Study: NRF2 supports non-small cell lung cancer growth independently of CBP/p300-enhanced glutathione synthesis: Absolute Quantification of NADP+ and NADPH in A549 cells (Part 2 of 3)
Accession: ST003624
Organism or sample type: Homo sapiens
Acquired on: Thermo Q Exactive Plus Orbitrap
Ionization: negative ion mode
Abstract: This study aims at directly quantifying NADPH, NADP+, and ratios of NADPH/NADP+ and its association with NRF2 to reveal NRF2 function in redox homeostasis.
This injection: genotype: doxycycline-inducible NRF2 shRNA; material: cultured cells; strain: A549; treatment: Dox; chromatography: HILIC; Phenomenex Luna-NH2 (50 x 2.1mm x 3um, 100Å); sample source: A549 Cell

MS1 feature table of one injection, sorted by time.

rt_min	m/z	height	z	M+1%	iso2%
0.75	83.025	1.0e6	-	-	-
0.75	236.065	9.4e5	-	-	-
0.75	257.070	7.3e5	-	-	-
0.75	176.043	6.3e5	-	-	-
0.75	113.036	6.1e5	-	-	-
0.75	539.324	6.1e5	-	-	-
0.75	509.313	4.6e5	-	-	-
0.75	553.340	4.6e5	1	38	-
0.75	172.023	3.6e5	-	-	-
0.75	475.307	2.9e5	-	-	-
0.75	463.272	2.8e5	-	-	-
0.75	495.298	2.6e5	-	-	-
0.75	555.319	2.1e5	-	-	-
0.75	576.323	2.0e5	-	-	-
0.75	496.282	1.7e5	-	-	-
0.75	230.040	1.7e5	-	-	-
0.75	541.303	1.6e5	-	-	-
0.75	222.050	2.9e5	-	-	-
0.75	253.217	1.4e5	-	-	-
0.75	253.075	1.3e5	-	-	-
0.75	481.281	1.3e5	-	-	-
0.76	74.025	1.9e6	-	-	-
0.76	114.020	4.0e5	-	-	-
0.76	307.115	3.9e5	-	-	-
0.76	119.017	3.3e5	-	-	-
0.76	115.040	2.3e5	-	-	-
0.76	318.069	1.6e5	-	-	-
0.76	126.997	2.0e5	-	-	-
0.76	576.953	1.2e5	-	-	-
0.76	397.987	1.2e5	-	-	-
0.76	169.012	1.2e5	-	-	-
0.76	468.304	1.1e5	-	-	-
0.76	93.035	1.0e5	-	-	-
0.76	549.998	1.0e5	-	-	-
0.76	308.979	1.0e5	-	-	-
0.76	555.354	9.1e4	-	-	-
0.77	190.055	1.5e5	-	-	-
0.77	145.098	8.4e5	-	-	-
0.78	61.989	1.1e6	-	-	-
0.78	155.066	5.7e5	-	-	-
